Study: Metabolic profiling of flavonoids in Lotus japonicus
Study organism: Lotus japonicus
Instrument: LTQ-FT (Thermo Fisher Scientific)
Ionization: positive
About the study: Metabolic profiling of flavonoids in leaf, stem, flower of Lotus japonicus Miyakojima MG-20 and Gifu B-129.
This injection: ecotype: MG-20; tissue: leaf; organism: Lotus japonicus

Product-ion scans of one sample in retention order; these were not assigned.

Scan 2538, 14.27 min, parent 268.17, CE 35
136.02 999
137.04 67

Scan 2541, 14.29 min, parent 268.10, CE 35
136.02 999
137.12 79

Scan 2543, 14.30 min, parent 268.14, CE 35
135.99 999
137.08 66

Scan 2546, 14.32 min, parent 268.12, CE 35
136.04 999
137.16 75

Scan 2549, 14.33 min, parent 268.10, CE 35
136.00 999
137.14 68

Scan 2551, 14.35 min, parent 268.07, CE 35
136.00 999
137.03 62

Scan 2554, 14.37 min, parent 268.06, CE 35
136.03 999
137.15 76

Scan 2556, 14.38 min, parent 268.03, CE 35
136.03 999
137.03 57

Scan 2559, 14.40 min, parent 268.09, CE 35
136.05 999
137.12 61

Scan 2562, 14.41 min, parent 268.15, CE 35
136.03 999
137.11 68

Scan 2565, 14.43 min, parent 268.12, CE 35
135.97 999
137.05 61

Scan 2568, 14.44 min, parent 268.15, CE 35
136.07 999
137.14 60
250.19 22

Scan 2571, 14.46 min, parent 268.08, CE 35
136.03 999
137.04 60
250.17 28

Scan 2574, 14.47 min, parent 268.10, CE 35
136.04 999
137.10 56
250.13 34
250.96 23

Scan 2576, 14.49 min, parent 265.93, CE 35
249.16 999

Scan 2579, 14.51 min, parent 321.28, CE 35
256.68 999
130.01 660
312.38 553
313.28 174
289.58 171
257.59 86
193.09 85
247.68 77
290.49 52
277.11 43
191.05 41
131.15 35
231.01 24
276.48 24

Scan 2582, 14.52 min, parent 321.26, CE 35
256.73 999
129.97 767
312.55 558
289.72 237
313.39 183
280.78 106
247.62 74
257.71 73
238.86 69
193.16 65
231.04 59
131.10 52
276.79 51
303.33 42

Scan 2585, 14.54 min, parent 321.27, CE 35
256.68 999
129.98 762
312.48 576
289.70 218
257.88 139
247.60 122
313.45 82
193.15 73
131.08 65
276.42 54
303.30 46
238.77 41
290.77 40
280.61 39

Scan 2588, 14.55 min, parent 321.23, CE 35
256.77 999
130.04 565
312.63 474
289.70 236
257.78 78
247.60 49
231.14 46
248.21 46
193.09 45
313.70 43
280.73 40
131.06 38
276.40 37
238.65 29

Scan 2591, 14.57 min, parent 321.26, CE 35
256.61 999
130.10 928
312.61 699
257.32 364
289.72 230
280.78 105
193.01 96
247.56 83
276.78 63
313.97 56
131.08 43
303.43 41
231.05 33
198.17 32

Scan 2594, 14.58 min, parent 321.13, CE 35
256.70 999
130.02 781
312.50 487
289.77 230
313.28 128
257.62 93
247.80 78
280.78 57
276.51 51
193.18 49
238.67 46
231.12 43
131.07 37
303.93 29

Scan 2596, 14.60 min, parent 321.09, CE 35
256.67 999
130.14 616
312.43 516
289.71 187
313.35 172
257.70 122
280.51 71
247.58 65
238.55 52
193.11 50
231.09 49
281.36 40
248.33 35
191.09 32

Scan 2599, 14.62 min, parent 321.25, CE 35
256.65 999
130.10 701
312.46 381
289.60 248
313.24 123
247.78 78
193.19 77
280.56 47
257.59 47
131.13 43
191.08 30
303.26 27
231.16 26
271.20 23

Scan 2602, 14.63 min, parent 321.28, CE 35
256.69 999
130.06 618
312.55 354
289.67 204
257.57 94
313.20 59
313.90 54
280.68 54
193.06 47
247.52 41
131.16 39
303.18 33
238.72 31
248.29 28

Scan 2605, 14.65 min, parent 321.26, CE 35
256.73 999
130.02 663
312.46 514
289.73 230
257.67 111
313.27 109
247.78 91
280.66 56
193.09 56
131.12 49
238.69 44
231.13 40
276.49 36
290.63 24

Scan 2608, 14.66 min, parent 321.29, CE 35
256.67 999
130.00 866
312.46 683
289.71 259
313.35 215
257.68 119
193.08 88
290.80 65
280.55 62
247.73 57
276.49 56
131.04 50
238.62 44
304.10 27

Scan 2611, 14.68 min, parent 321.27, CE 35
256.72 999
130.02 741
312.48 449
289.55 208
257.70 197
313.34 144
247.70 70
193.09 55
280.52 43
290.35 42
238.52 40
276.23 35
131.09 34
231.25 34

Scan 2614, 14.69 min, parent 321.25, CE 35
256.53 999
130.01 675
312.73 411
257.27 267
289.70 241
312.08 140
193.13 82
280.73 75
130.99 55
247.69 50
290.78 43
313.64 40
191.16 37
303.86 37

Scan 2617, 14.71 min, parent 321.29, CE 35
256.70 999
130.02 650
312.54 456
289.68 239
313.47 119
257.62 118
193.20 92
280.79 82
238.68 45
290.74 41
131.08 40
276.46 34
247.64 32
191.04 32

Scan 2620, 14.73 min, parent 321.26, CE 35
256.65 999
130.01 730
312.43 472
289.65 217
313.25 122
257.70 109
193.09 76
238.59 60
247.87 57
276.42 49
280.93 46
231.08 37
303.39 36
131.12 36

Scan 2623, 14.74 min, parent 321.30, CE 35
256.74 999
130.08 811
312.77 425
289.73 263
312.12 188
247.69 103
192.95 83
313.65 81
257.79 79
276.71 79
304.09 40
130.97 39
191.18 29
231.17 26

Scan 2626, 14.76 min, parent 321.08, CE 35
256.56 999
130.01 968
312.44 641
257.23 423
289.72 273
313.27 194
193.17 114
238.67 106
280.47 101
247.63 71
198.07 56
225.24 35
276.66 35
131.07 34

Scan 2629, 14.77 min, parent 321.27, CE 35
256.72 999
130.15 790
312.78 515
289.69 291
312.14 188
257.70 142
193.08 77
313.87 77
131.13 62
238.81 61
290.83 59
247.78 57
303.49 56
280.56 36

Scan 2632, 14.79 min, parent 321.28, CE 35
256.70 999
129.97 614
312.46 439
289.65 213
313.22 121
257.75 97
193.12 94
247.66 62
276.50 60
280.68 57
303.81 38
131.04 35
302.08 29
231.09 27

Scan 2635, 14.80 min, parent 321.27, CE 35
256.72 999
130.09 782
312.77 514
289.70 273
312.09 176
257.65 87
193.21 83
290.68 68
238.72 60
247.56 56
131.05 55
280.65 52
303.17 44
313.76 36

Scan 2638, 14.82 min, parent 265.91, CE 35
249.07 999

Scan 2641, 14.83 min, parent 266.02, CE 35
249.05 999

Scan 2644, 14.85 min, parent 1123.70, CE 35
1065.66 999
1066.62 595
1105.67 246
1067.57 203
1106.66 127
994.56 78
1107.67 50
1095.52 41
995.62 39
1037.56 36
863.46 33
1038.62 32
898.54 22

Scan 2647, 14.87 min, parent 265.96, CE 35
249.05 999

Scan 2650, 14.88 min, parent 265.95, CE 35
249.08 999

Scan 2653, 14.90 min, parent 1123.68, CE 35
1065.64 999
1066.64 613
1105.67 236
1067.68 206
1106.67 150
994.61 81
995.61 55
1107.73 50
1095.70 39
1037.63 32
1038.66 27
1061.69 23
863.41 22
1096.72 21

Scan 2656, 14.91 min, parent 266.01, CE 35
249.02 999

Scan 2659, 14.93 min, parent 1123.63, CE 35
1065.66 999
1066.64 598
1067.65 213
1105.65 209
1106.70 159
994.61 77
1107.71 50
995.64 40
1038.62 35
1037.64 35
1095.59 20

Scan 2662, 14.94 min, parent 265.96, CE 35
249.15 999
229.10 22

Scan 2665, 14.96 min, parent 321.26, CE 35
256.56 999
129.99 892
312.49 548
289.63 304
257.28 298
313.34 172
193.09 127
247.59 81
131.18 74
280.53 52
271.35 50
238.80 49
198.13 43
225.12 43

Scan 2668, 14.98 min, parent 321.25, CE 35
256.72 999
130.04 622
312.55 509
289.65 174
313.32 126
247.71 121
193.13 102
257.67 99
238.65 61
280.72 53
130.99 40
198.09 39
190.97 39
290.48 34

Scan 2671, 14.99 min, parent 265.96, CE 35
249.13 999
229.16 20

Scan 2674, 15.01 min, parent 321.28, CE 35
256.56 999
130.04 844
312.59 808
257.34 295
289.62 188
193.14 104
276.48 68
290.68 60
281.34 57
248.21 55
238.80 53
247.51 52
313.91 51
191.15 43

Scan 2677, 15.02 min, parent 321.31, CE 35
256.69 999
129.99 624
312.43 359
289.69 177
313.25 163
257.63 92
193.06 78
247.72 73
280.76 55
238.72 43
290.75 43
131.09 41
276.73 37
303.47 26

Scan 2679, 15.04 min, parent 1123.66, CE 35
1065.65 999
1066.65 558
1105.70 211
1067.72 200
1106.73 139
1107.65 80
994.66 76
995.73 67
1095.44 31
863.41 29
1037.68 26
1038.57 24
1096.85 23

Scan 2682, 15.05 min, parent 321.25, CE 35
256.67 999
129.99 679
312.53 375
289.67 172
257.80 140
313.33 134
193.07 90
247.72 77
131.02 56
303.43 56
238.67 54
290.59 53
280.61 50
191.17 24

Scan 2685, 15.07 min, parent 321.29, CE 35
256.57 999
130.02 888
312.77 412
257.28 385
289.69 278
312.10 142
247.71 118
193.11 110
313.72 67
280.52 65
276.43 64
303.17 48
131.06 40
277.39 33

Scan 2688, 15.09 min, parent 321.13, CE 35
256.70 999
130.03 819
312.48 587
289.72 198
313.32 144
193.12 105
257.75 102
231.20 48
131.12 47
276.71 46
280.51 39
303.44 38
248.46 37
281.58 33

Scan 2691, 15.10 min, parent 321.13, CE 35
256.65 999
130.00 621
312.48 552
289.76 297
257.68 172
313.27 129
193.08 82
247.58 77
280.53 72
131.08 40
281.42 37
248.61 32
303.79 32
276.34 31

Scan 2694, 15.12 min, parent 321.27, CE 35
256.68 999
129.99 726
312.48 456
289.66 196
313.20 145
257.65 94
290.59 61
238.67 56
280.50 52
247.50 51
303.25 44
276.76 43
193.15 40
131.02 37

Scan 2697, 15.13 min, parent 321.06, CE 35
256.71 999
130.00 631
312.51 440
289.60 195
313.11 86
247.60 85
257.68 83
290.34 58
193.10 49
238.56 40
303.39 37
198.17 35
130.94 33
191.01 30

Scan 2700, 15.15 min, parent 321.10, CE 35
256.67 999
129.99 671
312.51 443
289.73 215
313.28 149
257.67 106
238.63 41
276.59 40
247.59 37
281.27 34
193.15 30
280.56 29
191.13 25
131.14 24

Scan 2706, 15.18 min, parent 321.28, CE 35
256.71 999
130.13 623
312.56 535
289.56 186
257.63 139
313.31 116
280.70 75
247.60 71
290.36 54
131.02 35
193.21 32
303.46 31
191.16 31
238.61 27

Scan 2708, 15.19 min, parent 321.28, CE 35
256.70 999
130.08 662
312.49 451
289.74 239
313.49 121
247.64 114
280.59 56
257.78 51
130.95 47
193.19 39
303.65 34
231.14 31
276.03 26
191.00 21

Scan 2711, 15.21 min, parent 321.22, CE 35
256.53 999
130.05 920
312.50 434
257.28 374
313.29 227
289.74 222
238.65 114
280.76 80
247.54 79
276.80 53
193.11 36
290.79 35
198.01 30
303.22 27

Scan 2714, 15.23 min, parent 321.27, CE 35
256.66 999
130.08 686
312.46 448
289.72 266
313.36 105
257.69 101
247.71 93
193.16 51
276.76 48
280.76 46
248.65 45
290.75 45
198.09 35
131.01 34

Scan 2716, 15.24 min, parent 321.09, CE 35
256.73 999
129.98 750
312.45 426
313.27 197
289.70 195
247.59 79
257.60 72
280.70 64
193.12 44
130.98 43
238.53 38
198.19 38
276.72 35
290.59 27

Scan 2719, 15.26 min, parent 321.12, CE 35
256.72 999
130.06 619
312.48 507
289.74 207
247.67 88
313.22 86
257.71 74
280.60 62
193.12 34
131.09 33
198.10 28
238.66 28
276.36 23
290.68 21

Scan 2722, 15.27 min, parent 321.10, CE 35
256.58 999
130.14 933
312.70 590
289.70 365
257.31 309
312.03 183
276.53 113
280.70 112
247.61 93
192.96 79
313.62 65
131.05 64
238.68 55
258.28 55

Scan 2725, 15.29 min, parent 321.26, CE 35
256.70 999
130.01 597
312.73 384
289.57 125
257.72 84
312.07 83
313.62 67
247.73 63
280.44 53
290.24 39
131.15 34
193.01 31
303.14 31
238.48 26

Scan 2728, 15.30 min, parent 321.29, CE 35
256.70 999
130.12 789
312.55 640
289.74 306
313.28 105
257.78 79
280.66 75
131.11 69
193.08 64
238.60 57
247.82 51
191.06 39
267.72 28
276.08 26

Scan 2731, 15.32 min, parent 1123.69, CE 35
1065.63 999
1066.66 617
1105.66 211
1067.68 200
1106.66 136
994.62 64
995.66 48
1107.74 45
1095.56 43
1038.56 31
1037.63 30

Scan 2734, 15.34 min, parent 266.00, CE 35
249.03 999
150.04 164

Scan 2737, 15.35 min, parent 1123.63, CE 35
1065.60 999
1066.66 605
1105.62 240
1067.61 176
1106.66 174
994.55 83
1107.72 59
1095.60 41
995.58 35
863.53 29
1038.71 26
1037.62 21

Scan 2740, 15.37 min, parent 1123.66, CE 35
1065.58 999
1066.63 640
1105.60 240
1067.67 174
1106.66 145
994.64 77
1107.67 53
995.61 39
1037.66 38
1095.64 28
863.51 24
1038.66 22

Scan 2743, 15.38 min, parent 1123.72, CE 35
1065.59 999
1066.61 619
1105.67 248
1067.73 218
1106.65 164
994.58 71
1107.61 51
1037.65 40
995.67 38
1095.57 30
1038.59 23
898.59 22
863.58 21
1096.67 20

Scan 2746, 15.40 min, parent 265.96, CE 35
249.06 999
150.11 40

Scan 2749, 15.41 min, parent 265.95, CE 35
249.12 999
150.12 40

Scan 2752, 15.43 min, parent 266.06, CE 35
249.02 999
150.00 27

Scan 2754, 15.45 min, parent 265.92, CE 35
249.21 999
248.60 86
150.21 26

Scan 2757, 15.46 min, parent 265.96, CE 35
249.03 999
150.04 21

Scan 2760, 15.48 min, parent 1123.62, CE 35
1065.62 999
1066.60 611
1105.69 210
1067.61 151
1106.68 142
994.60 71
1107.84 49
995.58 46
1095.65 36
1037.67 30
1038.64 24
1096.60 21
863.34 20

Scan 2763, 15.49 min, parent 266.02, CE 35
249.10 999

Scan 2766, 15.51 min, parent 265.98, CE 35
249.05 999

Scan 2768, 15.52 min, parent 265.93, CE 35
249.11 999

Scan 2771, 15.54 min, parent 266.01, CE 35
249.07 999

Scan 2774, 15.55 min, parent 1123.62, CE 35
1065.59 999
1066.60 597
1105.62 241
1067.64 193
1106.65 148
994.59 84
1107.73 57
995.57 37
1095.69 35
1037.63 33
1038.60 28
863.35 25

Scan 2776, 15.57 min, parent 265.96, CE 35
249.08 999

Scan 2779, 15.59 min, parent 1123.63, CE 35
1065.62 999
1066.66 538
1105.59 246
1067.72 170
1106.67 153
994.61 70
1107.64 62
995.67 40
1037.63 34
1095.65 28

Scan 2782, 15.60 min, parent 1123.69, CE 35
1065.60 999
1066.61 624
1105.65 216
1067.61 189
1106.65 122
994.51 73
1107.59 54
995.53 46
1037.61 45
1095.52 35
1038.66 32
1096.62 21
898.65 21

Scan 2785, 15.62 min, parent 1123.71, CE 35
1065.60 999
1066.67 599
1105.59 220
1067.72 211
1106.65 174
994.59 64
1107.71 63
1095.59 42
995.67 37
1037.63 32
863.54 26
898.52 23
1038.65 22

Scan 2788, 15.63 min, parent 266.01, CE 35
249.07 999

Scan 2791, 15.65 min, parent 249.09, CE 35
173.00 999
114.98 302
117.11 101
101.11 63
231.11 57
175.09 48
174.01 43

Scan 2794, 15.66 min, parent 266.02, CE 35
249.00 999

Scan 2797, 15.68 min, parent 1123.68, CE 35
1065.62 999
1066.64 603
1105.65 225
1067.63 163
1106.65 145
994.56 70
995.59 45
1107.77 40
863.53 28
1095.64 26
1037.67 25

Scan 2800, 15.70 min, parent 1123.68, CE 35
1065.56 999
1066.61 627
1105.58 248
1067.61 223
1106.62 196
994.52 77
1107.61 57
1037.63 46
1095.66 44
995.61 34
1096.64 23
1038.66 21
